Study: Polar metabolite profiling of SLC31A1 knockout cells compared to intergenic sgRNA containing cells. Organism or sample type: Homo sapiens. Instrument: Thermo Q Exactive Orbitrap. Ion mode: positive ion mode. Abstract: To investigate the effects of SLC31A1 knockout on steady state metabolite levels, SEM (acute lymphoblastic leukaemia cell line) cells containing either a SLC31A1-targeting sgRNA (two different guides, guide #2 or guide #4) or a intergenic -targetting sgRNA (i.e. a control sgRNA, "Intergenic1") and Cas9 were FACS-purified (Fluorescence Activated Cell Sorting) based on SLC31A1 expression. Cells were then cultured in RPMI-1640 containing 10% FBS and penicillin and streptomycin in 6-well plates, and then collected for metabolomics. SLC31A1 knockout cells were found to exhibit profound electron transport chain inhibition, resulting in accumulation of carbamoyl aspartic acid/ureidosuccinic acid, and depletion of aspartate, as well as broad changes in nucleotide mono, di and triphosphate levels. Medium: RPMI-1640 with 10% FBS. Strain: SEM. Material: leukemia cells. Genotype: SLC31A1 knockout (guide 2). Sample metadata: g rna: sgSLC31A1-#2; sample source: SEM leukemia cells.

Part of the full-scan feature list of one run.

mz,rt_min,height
706.536,1.65,7.1e6
768.550,1.65,6.4e6
705.581,1.65,2.2e6
766.571,1.65,2.1e6
724.525,1.65,2.0e6
792.553,1.65,2.0e6
84.620,1.65,1.7e6
813.681,1.65,1.7e6
704.523,1.65,1.4e6
81.394,1.65,1.3e6
772.618,1.65,1.2e6
734.567,1.67,9.2e6
77.038,1.67,3.6e6
746.604,1.67,3.4e6
718.572,1.67,2.8e6
149.010,1.67,1.2e6
163.075,1.69,1.4e8
343.153,1.69,3.9e7
788.613,1.69,3.8e7
376.259,1.69,1.7e7
360.180,1.69,1.5e7
772.582,1.69,4.4e6
796.618,1.69,2.6e6
744.588,1.69,1.9e6
387.192,1.69,1.6e6
305.247,1.69,1.3e6
393.285,1.71,2.4e7
703.573,1.71,1.8e7
744.552,1.71,3.8e6
207.174,1.71,2.3e6
149.109,1.71,2.1e6
701.555,1.71,1.8e6
862.624,1.71,1.5e6
284.222,1.71,1.5e6
105.033,1.73,2.6e7
442.037,1.73,1.8e7
119.068,1.73,4.8e6
470.068,1.73,3.0e6
303.231,1.73,2.5e6
770.562,1.73,1.4e6
